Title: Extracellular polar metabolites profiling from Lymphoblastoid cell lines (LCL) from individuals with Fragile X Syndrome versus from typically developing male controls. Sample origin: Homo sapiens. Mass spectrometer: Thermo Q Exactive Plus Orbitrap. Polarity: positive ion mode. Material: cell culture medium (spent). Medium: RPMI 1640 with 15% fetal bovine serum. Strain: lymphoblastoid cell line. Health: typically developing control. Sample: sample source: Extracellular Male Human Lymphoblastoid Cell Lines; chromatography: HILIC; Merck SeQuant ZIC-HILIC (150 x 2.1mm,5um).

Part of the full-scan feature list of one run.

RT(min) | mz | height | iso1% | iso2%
2.45 | 283.175 | 6.2e5 | - | -
2.45 | 300.201 | 5.4e5 | - | -
2.48 | 573.237 | 1.2e7 | 32 | 5
2.48 | 528.179 | 9.7e6 | 30 | 3
2.48 | 353.116 | 5.5e6 | 16 | -
2.48 | 240.123 | 3.5e6 | 13 | -
2.48 | 550.161 | 1.9e6 | 31 | -
2.48 | 302.196 | 1.7e6 | 15 | -
2.48 | 374.170 | 1.4e6 | 21 | -
2.48 | 239.149 | 1.2e6 | - | -
2.48 | 454.109 | 1.0e6 | 19 | -
2.48 | 274.107 | 7.9e5 | - | -
2.48 | 204.113 | 6.1e5 | - | -
2.48 | 116.071 | 6.1e5 | - | -
2.48 | 202.086 | 6.0e5 | - | -
2.48 | 352.132 | 5.4e5 | - | -
2.48 | 510.169 | 5.1e5 | - | -
2.48 | 209.138 | 5.1e5 | - | -
2.48 | 279.091 | 5.0e5 | - | -
2.48 | 91.055 | 4.8e5 | - | -
2.50 | 130.159 | 4.1e6 | - | -
2.55 | 86.097 | 1.2e6 | 6 | -
2.57 | 104.107 | 5.9e6 | - | -
2.57 | 98.072 | 7.6e5 | 5 | -
2.60 | 130.159 | 4.5e6 | - | -
2.60 | 195.123 | 1.0e6 | 9 | -
2.60 | 128.954 | 6.3e5 | - | -
2.65 | 72.081 | 1.2e6 | - | -
2.70 | 171.149 | 2.2e6 | - | -
2.70 | 96.081 | 1.2e6 | - | -
2.70 | 267.145 | 8.1e5 | 14 | -
2.72 | 160.076 | 7.1e5 | 11 | -
2.74 | 194.081 | 4.8e5 | 8 | -
2.82 | 88.076 | 5.3e6 | - | -
2.84 | 171.149 | 2.3e6 | - | -
2.84 | 332.331 | 9.5e5 | 24 | 3
2.94 | 100.076 | 6.4e5 | - | -
3.01 | 304.299 | 1.8e6 | 22 | 3
3.16 | 171.149 | 2.3e6 | - | -
3.18 | 202.180 | 9.1e5 | 13 | -
3.28 | 355.063 | 2.9e6 | 22 | 4
3.28 | 190.050 | 6.7e5 | 12 | -
3.32 | 171.149 | 2.3e6 | - | -
3.35 | 123.055 | 4.6e7 | 7 | -
3.35 | 167.093 | 2.7e6 | - | -
3.37 | 178.122 | 4.1e6 | 11 | -
3.37 | 86.097 | 8.3e5 | - | -
3.42 | 130.159 | 5.0e6 | - | -
3.42 | 144.982 | 1.2e6 | - | -
3.42 | 146.980 | 5.3e5 | - | -
3.45 | 167.093 | 4.0e6 | 7 | 1
3.54 | 157.170 | 5.5e5 | - | -
3.59 | 104.107 | 1.9e6 | - | -
3.59 | 246.170 | 1.8e6 | 14 | -
3.59 | 170.081 | 1.5e6 | - | -
3.59 | 72.081 | 1.2e6 | - | -
3.59 | 139.123 | 9.2e5 | - | -
3.64 | 171.149 | 2.4e6 | - | -
3.71 | 170.081 | 3.0e7 | 8 | -
3.76 | 88.076 | 5.8e6 | - | -
3.76 | 134.060 | 2.4e6 | - | -
3.76 | 146.980 | 6.2e5 | - | -
3.78 | 74.097 | 5.4e6 | - | -
3.78 | 111.092 | 3.4e6 | - | -
3.78 | 73.077 | 1.3e6 | - | -
3.78 | 153.074 | 1.3e6 | - | -
3.81 | 96.081 | 1.3e6 | - | -
3.83 | 170.081 | 1.2e8 | 9 | 1
3.83 | 150.055 | 1.1e6 | - | -
3.83 | 124.076 | 7.5e5 | 9 | -
3.86 | 134.060 | 3.9e6 | 9 | -
3.88 | 152.070 | 2.1e7 | 0 | -
3.88 | 153.074 | 1.7e6 | 4 | -
3.88 | 170.074 | 7.9e5 | - | -
3.88 | 170.090 | 6.8e5 | - | -
3.90 | 72.081 | 1.4e6 | - | -
3.90 | 137.046 | 1.0e6 | - | -
3.90 | 170.075 | 9.5e5 | - | -
3.90 | 171.078 | 4.9e5 | - | -
3.95 | 111.092 | 3.3e6 | - | -
3.98 | 150.055 | 2.3e6 | 9 | -
3.98 | 168.066 | 1.9e6 | 8 | -
4.05 | 150.112 | 8.2e5 | - | -
4.07 | 151.061 | 2.1e6 | - | -
4.17 | 171.149 | 2.4e6 | - | -
4.24 | 232.154 | 6.2e6 | 13 | -
4.24 | 104.107 | 1.9e6 | - | -
4.27 | 137.046 | 4.3e6 | 6 | -
4.27 | 86.097 | 6.3e5 | - | -
4.29 | 335.105 | 7.5e6 | 16 | 4
4.29 | 251.077 | 2.8e6 | 10 | -
4.29 | 688.217 | 6.1e5 | - | -
4.29 | 291.116 | 5.1e5 | 19 | -
4.31 | 111.092 | 3.7e6 | - | -
4.39 | 222.116 | 3.6e6 | 10 | 4
4.39 | 159.092 | 1.1e6 | 14 | -
4.39 | 112.051 | 9.2e5 | - | -
4.39 | 153.066 | 5.6e5 | - | -
4.39 | 257.113 | 4.8e5 | 14 | -
4.43 | 100.076 | 5.5e5 | - | -
4.43 | 92.037 | 5.2e5 | - | -
4.46 | 70.066 | 5.1e5 | - | -
4.48 | 74.097 | 5.8e6 | - | -
4.48 | 72.081 | 1.4e6 | - | -
4.51 | 114.066 | 5.0e6 | - | -
4.51 | 104.107 | 1.5e6 | - | -
4.51 | 114.037 | 6.4e5 | - | -
4.53 | 220.118 | 3.5e7 | 9 | 1
4.53 | 410.120 | 1.3e6 | 20 | 9
4.53 | 242.100 | 6.5e5 | 10 | 30
4.53 | 184.097 | 6.4e5 | 12 | -
4.53 | 391.072 | 5.9e5 | - | -
4.55 | 353.116 | 6.2e7 | 17 | 4
4.55 | 113.108 | 5.8e6 | - | -
4.55 | 375.098 | 4.2e6 | 17 | 4
4.55 | 160.043 | 3.9e6 | 7 | 5
4.55 | 171.076 | 1.7e6 | - | -
4.55 | 138.066 | 1.5e6 | - | -
4.55 | 115.070 | 1.0e6 | - | -
4.55 | 128.053 | 5.5e5 | - | -
4.55 | 126.066 | 5.2e5 | - | -
4.55 | 70.066 | 5.1e5 | - | -
4.55 | 174.058 | 5.0e5 | - | -
4.58 | 202.107 | 2.0e6 | - | -
4.60 | 245.095 | 3.1e6 | 11 | 5
4.60 | 331.108 | 6.6e5 | - | -
4.60 | 227.085 | 6.2e5 | - | -
4.62 | 115.087 | 3.1e6 | - | -
4.62 | 180.077 | 2.0e6 | 10 | -
4.62 | 290.123 | 9.8e5 | 15 | -
4.65 | 86.060 | 2.1e6 | - | -
4.65 | 138.066 | 1.7e6 | - | -
4.70 | 198.087 | 4.4e7 | 9 | 1
4.70 | 115.087 | 3.7e6 | 6 | -
4.70 | 466.175 | 3.1e6 | 23 | -
4.70 | 114.062 | 1.6e6 | - | -
4.70 | 70.066 | 7.7e5 | - | -
4.70 | 114.060 | 6.3e5 | - | -
4.70 | 114.091 | 6.2e5 | - | -
4.70 | 199.084 | 5.0e5 | - | -
4.72 | 309.126 | 1.8e7 | 16 | 4
4.72 | 74.097 | 6.5e6 | - | -
4.72 | 113.108 | 6.1e6 | - | -
4.72 | 111.092 | 4.5e6 | - | -
4.72 | 120.081 | 2.7e6 | - | -
4.72 | 104.107 | 2.5e6 | - | -
4.72 | 96.081 | 1.9e6 | - | -
4.72 | 114.062 | 1.9e6 | - | -
4.72 | 263.121 | 1.8e6 | - | -
4.72 | 72.081 | 1.6e6 | - | -
4.72 | 97.076 | 9.8e5 | - | -
4.72 | 307.111 | 9.6e5 | 21 | -
4.72 | 422.185 | 9.1e5 | 21 | -
4.72 | 231.149 | 8.6e5 | - | -
4.72 | 98.072 | 7.4e5 | - | -
4.72 | 87.092 | 6.3e5 | - | -
4.72 | 257.128 | 6.1e5 | - | -
4.72 | 96.056 | 5.6e5 | - | -
4.74 | 166.072 | 1.0e6 | 9 | -
4.79 | 114.066 | 3.1e8 | 0 | -
4.79 | 115.070 | 1.4e7 | 2 | -
4.79 | 171.076 | 5.8e6 | 8 | -
4.79 | 115.063 | 3.5e6 | 5 | -
4.81 | 227.125 | 9.2e6 | 9 | -
4.81 | 121.084 | 2.3e6 | - | -
4.81 | 103.054 | 1.7e6 | - | -
4.81 | 136.048 | 1.5e6 | - | -
4.81 | 215.139 | 5.1e5 | - | -
4.84 | 218.138 | 1.1e7 | 10 | 1
4.84 | 149.059 | 5.8e5 | - | -
4.86 | 86.060 | 6.6e6 | 5 | -
4.86 | 118.065 | 1.2e6 | - | -
4.86 | 226.082 | 4.8e5 | - | -
4.89 | 144.982 | 1.9e6 | - | -
4.89 | 687.214 | 1.6e6 | - | -
4.89 | 146.980 | 7.7e5 | - | -
4.93 | 146.081 | 1.4e6 | 9 | 7
4.96 | 120.081 | 7.0e7 | 9 | -
4.96 | 166.086 | 6.5e7 | 10 | -
4.96 | 103.054 | 5.0e6 | 10 | -
4.96 | 118.065 | 2.1e6 | 8 | 7
4.96 | 96.081 | 1.8e6 | - | -
4.96 | 144.081 | 1.1e6 | 12 | -
4.96 | 149.060 | 1.1e6 | 10 | -
4.96 | 131.049 | 9.2e5 | - | -
4.96 | 190.086 | 7.6e5 | 14 | -
4.96 | 107.049 | 4.9e5 | - | -
4.98 | 158.117 | 2.5e7 | 9 | -
4.98 | 328.138 | 7.6e5 | 19 | -
4.98 | 95.061 | 7.3e5 | - | -
4.98 | 91.055 | 6.2e5 | - | -
5.01 | 255.097 | 4.3e6 | 13 | 2
5.01 | 171.149 | 2.6e6 | - | -
5.01 | 234.077 | 1.7e6 | 6 | 6
5.01 | 241.154 | 8.3e5 | 14 | -
5.01 | 210.050 | 7.6e5 | 12 | -
5.01 | 276.144 | 5.0e5 | 12 | -
5.03 | 316.136 | 1.2e6 | 16 | -
5.03 | 112.051 | 8.1e5 | - | -
5.05 | 111.092 | 3.3e6 | - | -
5.05 | 144.982 | 9.8e5 | - | -
5.08 | 141.066 | 6.2e6 | 6 | -
5.08 | 229.154 | 2.4e6 | 11 | -
5.15 | 88.076 | 7.1e6 | - | -
5.15 | 111.092 | 3.3e6 | - | -
5.15 | 72.081 | 2.0e6 | - | -
5.15 | 96.081 | 1.9e6 | - | -
5.17 | 74.097 | 7.3e6 | - | -
5.17 | 113.107 | 7.2e6 | - | -
5.17 | 294.154 | 2.4e6 | 13 | -
5.17 | 156.990 | 8.4e5 | - | -
5.20 | 137.046 | 3.3e7 | 0 | -
5.20 | 138.049 | 1.8e6 | - | -
5.20 | 182.103 | 9.9e5 | 9 | -
5.20 | 114.091 | 7.8e5 | - | -
5.20 | 138.043 | 4.8e5 | 7 | -
5.22 | 132.102 | 5.0e6 | - | -
5.24 | 74.097 | 6.2e6 | - | -
5.24 | 86.097 | 4.4e6 | - | -
5.24 | 112.051 | 4.0e6 | 4 | 7
5.27 | 130.159 | 4.6e6 | - | -
5.27 | 178.086 | 6.3e5 | 11 | -
5.29 | 132.102 | 3.6e7 | 10 | -
5.29 | 144.102 | 5.0e6 | - | -
5.31 | 159.028 | 3.3e6 | 6 | -
5.36 | 148.097 | 6.6e5 | - | -
5.39 | 86.097 | 5.7e7 | - | -
5.41 | 687.214 | 1.8e6 | 37 | 11
5.41 | 209.092 | 8.1e5 | 16 | -
5.43 | 132.102 | 1.3e8 | 7 | -
5.43 | 144.102 | 1.1e7 | 8 | -
5.43 | 335.105 | 5.1e6 | 17 | 4
5.43 | 72.081 | 1.7e6 | - | -
5.43 | 270.074 | 7.7e5 | - | -
5.43 | 173.128 | 5.8e5 | - | -
5.46 | 319.116 | 8.5e5 | 14 | 39
5.48 | 86.097 | 6.8e7 | 0 | -
5.48 | 158.081 | 8.2e5 | 8 | -
5.53 | 130.050 | 2.2e6 | - | -
5.53 | 132.096 | 8.6e5 | - | -
5.53 | 245.149 | 5.8e5 | 12 | -
5.53 | 84.045 | 4.8e5 | - | -
5.55 | 74.097 | 5.6e6 | - | -
5.55 | 76.076 | 3.4e6 | - | -
5.57 | 88.076 | 7.5e6 | - | -
5.57 | 130.086 | 3.3e6 | - | -
5.57 | 171.113 | 2.3e6 | - | -
5.57 | 72.081 | 1.8e6 | - | -
5.62 | 76.076 | 3.4e6 | 4 | -
5.62 | 202.118 | 1.0e6 | - | -
5.65 | 130.159 | 5.8e6 | - | -
5.65 | 141.066 | 5.2e5 | - | -
5.67 | 130.086 | 6.4e6 | 8 | 3
5.67 | 130.050 | 5.4e6 | 5 | -
5.67 | 174.014 | 9.8e5 | 6 | -
5.67 | 104.053 | 6.2e5 | - | -
5.69 | 86.097 | 1.2e8 | 0 | -
5.69 | 204.123 | 1.8e7 | 9 | 1
5.69 | 84.081 | 1.8e6 | 7 | 21
5.69 | 84.045 | 1.3e6 | - | -
5.69 | 193.154 | 7.8e5 | - | -
5.69 | 291.069 | 6.0e5 | - | -
5.72 | 132.102 | 1.8e8 | 6 | 1
5.72 | 119.090 | 1.3e7 | - | -
5.72 | 140.068 | 5.3e6 | 5 | -
5.72 | 106.086 | 8.5e5 | - | -
5.72 | 80.050 | 8.0e5 | - | -
5.72 | 87.094 | 4.9e5 | - | -
5.74 | 86.097 | 1.3e8 | 6 | -
5.74 | 113.108 | 4.3e6 | - | -
5.74 | 79.042 | 5.1e5 | - | -
5.76 | 133.105 | 1.2e7 | 3 | -
5.76 | 130.159 | 6.7e6 | - | -
5.76 | 118.100 | 6.6e5 | - | -
5.81 | 257.147 | 6.0e6 | 12 | -
5.81 | 235.165 | 3.9e6 | 13 | -
5.81 | 118.093 | 6.7e5 | - | -
5.81 | 118.076 | 6.7e5 | - | -
5.81 | 118.078 | 6.0e5 | - | -
5.81 | 118.072 | 5.7e5 | - | -
5.86 | 118.086 | 5.1e8 | 0 | -
5.86 | 150.058 | 4.3e7 | 0 | 5
5.86 | 119.090 | 3.0e7 | 8 | 1
5.86 | 133.032 | 1.9e7 | 6 | 5
5.86 | 104.053 | 6.8e6 | 5 | 4
5.86 | 151.062 | 2.4e6 | - | -
5.86 | 72.081 | 2.0e6 | - | -
5.86 | 156.042 | 1.1e6 | - | -
5.86 | 102.055 | 1.0e6 | - | -
5.86 | 312.111 | 5.4e5 | - | -
5.88 | 205.097 | 1.2e7 | 13 | -
5.88 | 146.060 | 1.1e6 | 18 | -
5.88 | 87.027 | 7.2e5 | - | -
5.90 | 188.070 | 2.2e7 | 13 | 1
5.90 | 234.077 | 2.2e6 | 9 | -
5.90 | 249.061 | 5.2e5 | - | -
5.93 | 159.091 | 7.7e5 | - | -
5.95 | 171.149 | 2.4e6 | - | -
5.95 | 123.040 | 8.2e5 | - | -
5.98 | 74.097 | 7.1e6 | - | -
6.00 | 174.124 | 2.4e6 | 9 | -
6.00 | 148.043 | 7.0e5 | - | -
6.00 | 250.051 | 6.5e5 | - | -
6.00 | 319.295 | 6.3e5 | - | -
6.02 | 70.066 | 4.9e5 | - | -
6.05 | 196.097 | 5.6e5 | - | -
6.07 | 74.097 | 8.4e6 | - | -
6.07 | 115.123 | 3.2e6 | - | -
6.10 | 88.076 | 7.3e6 | - | -
6.10 | 114.111 | 5.4e5 | - | -
6.12 | 280.139 | 6.8e5 | 14 | -
6.12 | 208.118 | 6.7e5 | 10 | -
6.12 | 139.050 | 5.9e5 | - | -
6.12 | 70.066 | 5.4e5 | - | -
6.14 | 96.081 | 2.3e6 | - | -
6.17 | 111.092 | 3.9e6 | - | -
6.17 | 138.055 | 1.4e6 | 7 | -
6.17 | 139.123 | 1.3e6 | - | -
6.19 | 228.098 | 1.8e6 | 9 | -
6.19 | 112.051 | 1.5e6 | 4 | -
6.24 | 74.097 | 8.0e6 | - | -
6.24 | 104.071 | 1.1e6 | - | -
6.24 | 98.072 | 5.1e5 | - | -
6.29 | 88.076 | 6.9e6 | - | -
6.31 | 114.092 | 1.2e6 | - | -
6.34 | 182.048 | 7.9e5 | 7 | 6
6.34 | 170.117 | 5.6e5 | 11 | -
6.36 | 156.991 | 1.2e6 | - | -
6.36 | 158.986 | 4.8e5 | - | -
6.38 | 204.134 | 9.7e6 | 9 | 1
6.38 | 104.071 | 7.5e6 | - | -
6.38 | 123.040 | 1.2e6 | - | -
6.38 | 100.112 | 5.6e5 | - | -
6.41 | 72.081 | 5.3e6 | - | -
6.41 | 119.090 | 7.5e5 | - | -
6.46 | 104.071 | 9.3e6 | 5 | -
6.46 | 148.097 | 2.1e6 | 9 | -
6.53 | 194.102 | 4.6e6 | 8 | 1
6.53 | 176.092 | 1.9e6 | 8 | -
6.53 | 244.079 | 8.8e5 | 9 | -
6.55 | 72.081 | 2.1e7 | - | -
6.58 | 118.086 | 4.6e7 | 6 | -
6.58 | 72.081 | 2.7e7 | 4 | -
6.58 | 129.102 | 1.5e6 | 7 | -
6.58 | 130.086 | 1.3e6 | 7 | -
6.65 | 72.081 | 2.2e7 | 5 | -
6.65 | 86.097 | 1.2e6 | - | -
6.67 | 113.108 | 9.2e6 | 6 | -
6.67 | 70.066 | 5.1e6 | - | -
6.67 | 111.092 | 3.3e6 | - | -
6.70 | 90.092 | 2.9e6 | 6 | -
6.70 | 104.107 | 1.1e6 | - | -
6.72 | 168.069 | 5.4e5 | - | -
6.75 | 136.076 | 2.0e6 | - | -
6.77 | 90.092 | 2.5e6 | 7 | -
6.79 | 74.097 | 7.0e6 | - | -
6.79 | 156.102 | 6.9e5 | 11 | 18
6.82 | 157.097 | 1.0e6 | 13 | -
6.82 | 116.084 | 5.7e5 | - | -
6.82 | 116.061 | 4.8e5 | 10 | -
6.86 | 116.071 | 4.2e8 | 0 | -
6.86 | 117.074 | 2.4e7 | 2 | 1
6.86 | 71.069 | 2.2e6 | - | -
6.86 | 245.149 | 7.0e5 | 11 | -
6.86 | 141.138 | 6.6e5 | - | -
6.89 | 70.066 | 3.1e7 | 0 | -
6.89 | 111.092 | 3.3e6 | - | -
6.89 | 234.077 | 3.1e6 | 11 | -
6.89 | 203.139 | 3.0e6 | 9 | -
6.89 | 226.045 | 6.8e5 | - | -
6.91 | 70.066 | 3.0e7 | 0 | -
6.91 | 250.051 | 1.3e6 | 9 | -
6.91 | 118.123 | 5.2e5 | - | -
6.94 | 170.092 | 1.9e7 | 8 | 1
6.94 | 182.081 | 1.9e7 | 10 | -
6.94 | 165.054 | 6.6e6 | 10 | -
6.94 | 158.092 | 4.4e6 | 6 | 4
6.94 | 241.154 | 9.3e5 | - | -
6.94 | 189.123 | 6.3e5 | - | -
6.94 | 95.049 | 5.6e5 | - | -
6.96 | 74.097 | 9.0e6 | - | -
6.96 | 136.076 | 7.3e6 | 8 | -
6.96 | 123.044 | 2.7e6 | 8 | 7
6.96 | 119.049 | 1.5e6 | 11 | -
6.96 | 147.044 | 1.3e6 | 17 | -
6.96 | 91.055 | 9.6e5 | 11 | -
6.96 | 159.149 | 5.3e5 | - | -
6.98 | 98.097 | 6.9e5 | 8 | -
7.01 | 122.081 | 7.4e5 | - | -
7.08 | 113.108 | 8.1e6 | - | -
7.08 | 146.081 | 3.6e6 | 6 | -
7.08 | 72.081 | 2.9e6 | - | -
7.08 | 148.097 | 2.6e6 | 7 | -
7.08 | 123.040 | 1.3e6 | - | -
7.10 | 74.097 | 9.4e6 | - | -
7.10 | 100.076 | 6.7e5 | - | -
7.10 | 276.144 | 6.5e5 | 13 | -
7.13 | 122.081 | 1.2e6 | - | -
7.13 | 287.080 | 5.4e5 | 10 | -
7.15 | 229.154 | 3.5e6 | 10 | -
